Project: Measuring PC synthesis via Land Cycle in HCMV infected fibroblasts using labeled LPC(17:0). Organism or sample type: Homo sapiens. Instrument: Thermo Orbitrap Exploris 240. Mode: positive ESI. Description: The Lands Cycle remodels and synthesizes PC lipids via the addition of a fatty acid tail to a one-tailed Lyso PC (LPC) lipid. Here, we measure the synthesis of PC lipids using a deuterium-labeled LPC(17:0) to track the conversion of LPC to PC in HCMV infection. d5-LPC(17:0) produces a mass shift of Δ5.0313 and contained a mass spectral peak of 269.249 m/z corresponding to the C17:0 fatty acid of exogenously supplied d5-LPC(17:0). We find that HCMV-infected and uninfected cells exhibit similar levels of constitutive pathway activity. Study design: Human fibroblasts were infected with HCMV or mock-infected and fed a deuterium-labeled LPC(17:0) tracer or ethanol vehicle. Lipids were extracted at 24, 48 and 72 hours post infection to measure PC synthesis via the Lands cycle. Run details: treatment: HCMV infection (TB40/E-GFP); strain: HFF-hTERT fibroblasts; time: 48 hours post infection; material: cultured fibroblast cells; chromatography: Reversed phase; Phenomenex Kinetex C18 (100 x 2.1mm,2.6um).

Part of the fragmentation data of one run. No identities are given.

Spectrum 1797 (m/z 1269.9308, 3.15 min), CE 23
> (182.7852;72)
> (202.0169;76)
> (224.2255;69)
> (233.9908;100)
> (267.7976;72)
> (277.7817;75)
> (296.3591;78)
> (686.6143;74)
> (947.6599;83)
> (1053.5825;83)
> (1149.2280;95)

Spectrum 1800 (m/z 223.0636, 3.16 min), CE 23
> (59.9227;13)
> (94.0119;11)
> (135.9921;13)
> (166.0486;12)
> (223.0639;100)

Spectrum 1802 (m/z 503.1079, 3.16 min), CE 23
> (59.9176;20)
> (167.0557;34)
> (210.1748;22)
> (281.0511;28)
> (299.0616;100)
> (326.3250;23)
> (331.2249;27)
> (362.0914;24)
> (415.0370;84)

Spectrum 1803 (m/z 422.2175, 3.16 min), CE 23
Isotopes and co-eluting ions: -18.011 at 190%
> (54.9683;95)
> (78.1012;83)
> (88.0644;85)
> (88.9782;100)
> (112.0102;93)
> (126.1483;96)
> (331.8411;94)

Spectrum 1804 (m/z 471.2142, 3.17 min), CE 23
> (62.0694;20)
> (133.1739;19)
> (199.7719;21)
> (225.0324;18)
> (272.2756;19)
> (303.0941;17)
> (471.2163;100)

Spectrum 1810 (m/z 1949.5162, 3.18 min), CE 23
> (345.4020;91)
> (559.1935;77)
> (717.6894;86)
> (1650.7828;100)

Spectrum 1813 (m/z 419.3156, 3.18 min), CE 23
> (58.5092;83)
> (134.9182;88)
> (152.8368;100)
> (169.2870;89)
> (330.4089;88)

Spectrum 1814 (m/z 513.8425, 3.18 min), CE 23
> (55.9936;83)
> (73.0821;100)
> (204.8676;98)
> (218.9055;95)
> (296.0868;87)

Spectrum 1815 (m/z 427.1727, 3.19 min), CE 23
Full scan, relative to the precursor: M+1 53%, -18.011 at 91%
> (52.9198;17)
> (59.9649;15)
> (77.9678;20)
> (120.8524;17)
> (206.1334;21)
> (254.7732;19)
> (427.1733;100)

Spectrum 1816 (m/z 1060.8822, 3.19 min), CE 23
> (113.0630;78)
> (117.1451;83)
> (151.0105;73)
> (405.0487;96)
> (473.8345;80)
> (481.0756;78)
> (799.1624;89)
> (813.0517;95)
> (875.3757;100)
> (1004.9453;94)
> (1040.8685;93)

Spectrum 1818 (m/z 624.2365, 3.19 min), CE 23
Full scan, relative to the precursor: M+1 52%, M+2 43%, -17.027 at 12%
> (87.0248;88)
> (137.8874;89)
> (282.8763;83)
> (297.8036;89)
> (499.2546;84)
> (567.0636;100)

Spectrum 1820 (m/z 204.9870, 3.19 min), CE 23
> (109.0585;13)
> (204.9867;100)

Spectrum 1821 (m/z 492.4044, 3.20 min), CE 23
> (77.0496;74)
> (110.9312;85)
> (195.0222;82)
> (236.2099;86)
> (383.4193;100)

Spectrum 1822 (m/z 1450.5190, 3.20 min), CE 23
> (156.0603;63)
> (202.0656;100)
> (208.9316;59)
> (432.0860;64)
> (434.3706;62)
> (465.2850;72)
> (470.7804;67)
> (489.2030;63)
> (643.4490;72)
> (701.0724;74)
> (720.1665;69)
> (857.1924;64)
> (1252.3633;71)

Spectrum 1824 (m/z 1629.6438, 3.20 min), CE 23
> (153.7577;70)
> (156.3663;82)
> (164.9530;72)
> (209.3197;69)
> (466.4536;81)
> (473.6079;98)
> (750.8745;80)
> (943.6619;85)
> (1058.4661;90)
> (1426.6122;93)
> (1482.6179;100)

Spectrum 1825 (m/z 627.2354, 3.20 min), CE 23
> (110.1312;88)
> (127.9318;82)
> (163.8925;100)
> (493.9466;90)

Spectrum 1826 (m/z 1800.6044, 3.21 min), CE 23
> (224.3193;91)
> (280.3595;88)
> (286.0539;99)
> (323.1956;89)
> (753.2740;100)
> (762.0443;85)

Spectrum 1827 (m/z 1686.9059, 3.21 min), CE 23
> (211.4890;77)
> (272.2811;82)
> (474.7347;100)
> (961.5017;79)

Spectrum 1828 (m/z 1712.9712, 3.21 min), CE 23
> (153.4253;85)
> (272.1927;89)
> (280.7206;95)
> (300.4717;100)
> (351.3063;92)
> (377.1661;90)

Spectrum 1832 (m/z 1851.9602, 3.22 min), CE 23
> (178.9752;77)
> (256.1036;78)
> (259.0986;83)
> (283.8835;85)
> (295.0281;72)
> (395.4323;81)
> (1433.2316;78)
> (1695.0778;100)
> (1824.7571;86)

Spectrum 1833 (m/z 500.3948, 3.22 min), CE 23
> (61.0597;22)
> (88.0175;24)
> (237.2390;25)
> (476.3077;25)
> (500.3947;100)

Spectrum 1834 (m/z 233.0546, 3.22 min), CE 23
> (50.3663;14)
> (52.3683;14)
> (52.4979;14)
> (57.0180;15)
> (57.4007;16)
> (64.2540;15)
> (82.6739;13)
> (88.4690;15)
> (95.4135;14)
> (112.1640;15)
> (117.1485;14)
> (149.6507;18)
> (176.6154;15)
> (233.0543;100)

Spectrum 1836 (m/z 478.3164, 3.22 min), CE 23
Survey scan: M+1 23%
> (93.0807;93)
> (166.8917;73)
> (196.8831;100)
> (202.1798;88)
> (406.4204;76)

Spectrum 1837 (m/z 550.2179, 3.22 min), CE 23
> (69.0033;25)
> (95.0092;20)
> (200.2153;21)
> (203.0852;100)
> (229.7480;22)
> (334.7711;22)
> (442.1267;23)

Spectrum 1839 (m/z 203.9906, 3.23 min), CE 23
> (95.0762;15)
> (104.1448;14)
> (203.9907;100)

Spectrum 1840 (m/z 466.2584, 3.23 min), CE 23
> (94.1105;88)
> (179.9958;90)
> (206.1044;100)

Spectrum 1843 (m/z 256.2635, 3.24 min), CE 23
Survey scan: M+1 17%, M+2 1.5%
> (256.2633;100)

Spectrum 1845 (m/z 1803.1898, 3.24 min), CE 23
> (154.0986;81)
> (184.9009;93)
> (200.9229;89)
> (441.3638;97)
> (478.6260;84)
> (570.6570;86)
> (591.2999;95)
> (680.5808;95)
> (750.3552;82)
> (779.9703;79)
> (1529.1271;100)

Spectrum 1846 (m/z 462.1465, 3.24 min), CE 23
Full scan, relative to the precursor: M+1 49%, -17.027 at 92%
> (64.0068;93)
> (81.9018;78)
> (147.8084;100)
> (201.0809;85)
> (210.0194;72)
> (246.8048;77)
> (305.9161;91)
> (320.6964;79)
> (323.0414;85)
> (448.0042;88)

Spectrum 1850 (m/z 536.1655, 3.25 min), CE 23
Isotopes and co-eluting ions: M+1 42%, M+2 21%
> (111.8427;20)
> (180.9811;17)
> (206.0920;19)
> (226.8772;18)
> (254.1995;17)
> (281.0511;33)
> (299.0611;100)
> (503.1064;26)

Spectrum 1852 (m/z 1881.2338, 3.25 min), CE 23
> (179.7130;72)
> (252.2378;68)
> (488.6297;100)
> (597.3212;98)
> (609.1412;91)
> (629.2734;87)
> (778.9103;79)
> (860.5785;76)
> (1084.0879;100)
> (1309.0416;91)

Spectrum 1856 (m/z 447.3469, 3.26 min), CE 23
> (75.0351;51)
> (142.1208;52)
> (202.0889;100)
> (282.6916;50)
> (319.7994;46)
> (381.8405;49)
> (424.1277;52)

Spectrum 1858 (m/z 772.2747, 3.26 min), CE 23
> (143.9268;59)
> (202.0887;100)
> (347.0659;69)
> (369.1245;78)
> (439.1437;55)
> (483.6826;61)

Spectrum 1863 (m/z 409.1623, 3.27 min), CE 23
> (143.9904;28)
> (168.1743;24)
> (194.8509;20)
> (364.6531;22)
> (380.3203;21)
> (409.1621;100)

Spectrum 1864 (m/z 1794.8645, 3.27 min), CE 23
> (164.9864;51)
> (202.0656;94)
> (202.0888;100)
> (241.7355;48)
> (250.3533;46)
> (258.4766;52)
> (664.4816;52)
> (795.8508;53)
> (933.7824;57)

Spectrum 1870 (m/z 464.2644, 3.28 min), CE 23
> (51.0239;87)
> (79.3046;79)
> (80.5258;83)
> (83.1941;92)
> (84.4844;91)
> (93.5643;79)
> (105.1846;82)
> (124.6284;91)
> (129.4168;99)
> (137.4162;100)
> (161.4791;91)
> (265.4585;81)
> (312.9522;90)
> (418.5189;81)

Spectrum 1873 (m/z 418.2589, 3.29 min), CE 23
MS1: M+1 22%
> (83.0845;100)
> (119.1580;89)
> (166.8443;87)
> (178.0816;94)
> (303.9744;98)
> (357.7581;91)

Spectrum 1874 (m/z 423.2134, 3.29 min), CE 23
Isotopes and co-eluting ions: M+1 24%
> (85.9016;7)
> (88.9778;9)
> (131.9333;7)
> (157.8421;10)
> (197.0279;7)
> (423.2136;100)

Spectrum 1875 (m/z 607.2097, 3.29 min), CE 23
> (65.9564;99)
> (81.8376;84)
> (95.3446;100)
> (105.4891;74)
> (115.3838;92)
> (123.7930;81)
> (158.7162;77)
> (256.8280;82)
> (265.3489;84)
> (268.4201;89)

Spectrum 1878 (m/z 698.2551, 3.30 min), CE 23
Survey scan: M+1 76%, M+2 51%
> (239.0948;71)
> (295.1035;100)
> (323.9455;42)
> (369.1224;79)
> (389.1285;42)
> (453.1740;39)

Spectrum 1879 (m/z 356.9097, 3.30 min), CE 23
> (62.9518;82)
> (74.9079;80)
> (279.1065;86)
> (280.9489;92)
> (287.0063;77)
> (303.1080;100)

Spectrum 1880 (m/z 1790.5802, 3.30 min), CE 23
> (161.3993;92)
> (162.7951;100)
> (242.5537;84)
> (253.2247;83)
> (631.3360;96)
> (822.7318;95)

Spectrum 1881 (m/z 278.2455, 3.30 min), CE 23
> (148.9910;42)
> (202.9321;56)
> (221.0927;55)
> (233.1594;45)
> (278.2464;100)

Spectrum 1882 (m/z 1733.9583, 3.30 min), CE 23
> (175.5683;88)
> (179.2555;80)
> (195.4547;79)
> (198.2272;81)
> (211.2072;82)
> (380.8424;75)
> (447.9996;79)
> (547.0356;89)
> (570.1931;91)
> (655.3005;76)
> (723.6641;95)
> (820.5338;100)

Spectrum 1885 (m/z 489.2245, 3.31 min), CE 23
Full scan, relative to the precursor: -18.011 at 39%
> (57.0046;5)
> (64.9755;6)
> (141.9307;7)
> (447.4876;7)
> (469.8533;7)
> (489.2244;100)

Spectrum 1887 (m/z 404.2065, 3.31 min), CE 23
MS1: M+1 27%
> (55.3758;63)
> (77.2150;63)
> (88.0076;58)
> (120.8007;56)
> (162.3690;55)
> (202.0656;100)

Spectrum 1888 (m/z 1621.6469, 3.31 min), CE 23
> (154.8004;93)
> (339.8776;91)
> (1202.1241;100)

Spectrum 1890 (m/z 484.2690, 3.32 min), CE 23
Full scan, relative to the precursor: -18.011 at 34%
> (87.8864;49)
> (90.8952;47)
> (181.8273;47)
> (181.8375;42)
> (189.8325;46)
> (328.0503;51)
> (406.2344;48)
> (417.7788;49)
> (447.1748;46)
> (484.2762;100)

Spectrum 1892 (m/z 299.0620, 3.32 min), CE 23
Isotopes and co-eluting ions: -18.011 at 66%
> (74.0945;54)
> (112.9943;54)
> (202.0659;100)
> (272.7342;62)
> (279.8480;56)
> (291.2412;56)

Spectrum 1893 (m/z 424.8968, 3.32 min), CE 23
> (58.0528;93)
> (60.9715;86)
> (79.0348;91)
> (132.0301;96)
> (259.7397;100)

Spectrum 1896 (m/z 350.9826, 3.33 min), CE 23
> (70.8867;42)
> (85.1148;37)
> (90.9769;100)
> (97.0962;39)
> (107.8690;43)
> (268.0401;45)
> (282.9049;99)
> (325.1310;45)

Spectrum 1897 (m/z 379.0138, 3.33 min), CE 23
> (54.4129;95)
> (178.5887;88)
> (181.5245;89)
> (250.6399;100)
> (256.8947;85)

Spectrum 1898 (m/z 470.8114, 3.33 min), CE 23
> (137.0353;92)
> (157.9485;87)
> (249.1650;100)
> (304.8727;90)

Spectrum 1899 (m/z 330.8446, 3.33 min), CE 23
> (88.9781;58)
> (90.9005;54)
> (118.1099;50)
> (178.0871;54)
> (202.0656;100)

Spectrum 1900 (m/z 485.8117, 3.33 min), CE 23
> (205.0495;96)
> (212.1272;94)
> (295.8843;100)
> (448.1199;99)

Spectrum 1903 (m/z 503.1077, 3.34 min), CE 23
> (70.0978;30)
> (91.9719;28)
> (97.0095;23)
> (141.8815;30)
> (149.0445;36)
> (281.0515;42)
> (299.0624;100)
> (359.0262;25)
> (368.8341;34)
> (413.0655;34)
> (415.0365;75)

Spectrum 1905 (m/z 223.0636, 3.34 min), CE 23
> (53.8159;15)
> (61.4100;15)
> (66.8611;15)
> (69.2259;14)
> (73.6341;16)
> (76.7787;18)
> (82.5787;15)
> (92.4700;15)
> (94.9594;18)
> (153.5291;15)
> (223.0634;100)

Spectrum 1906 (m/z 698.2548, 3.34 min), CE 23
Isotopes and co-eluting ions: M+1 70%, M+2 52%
> (96.4151;82)
> (165.7647;78)
> (189.4716;100)
> (222.0961;76)
> (247.4417;78)
> (345.8774;100)
> (497.2494;87)

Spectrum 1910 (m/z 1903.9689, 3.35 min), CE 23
> (192.1856;81)
> (253.3905;86)
> (278.2497;76)
> (335.5432;83)
> (428.2067;84)
> (470.5160;74)
> (483.8297;74)
> (604.6990;90)
> (824.6855;100)
> (942.1678;91)
> (967.7802;81)
> (1438.3070;100)

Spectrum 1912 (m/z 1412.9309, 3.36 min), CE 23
> (189.7103;89)
> (250.4836;94)
> (331.9761;100)
> (1011.7518;96)
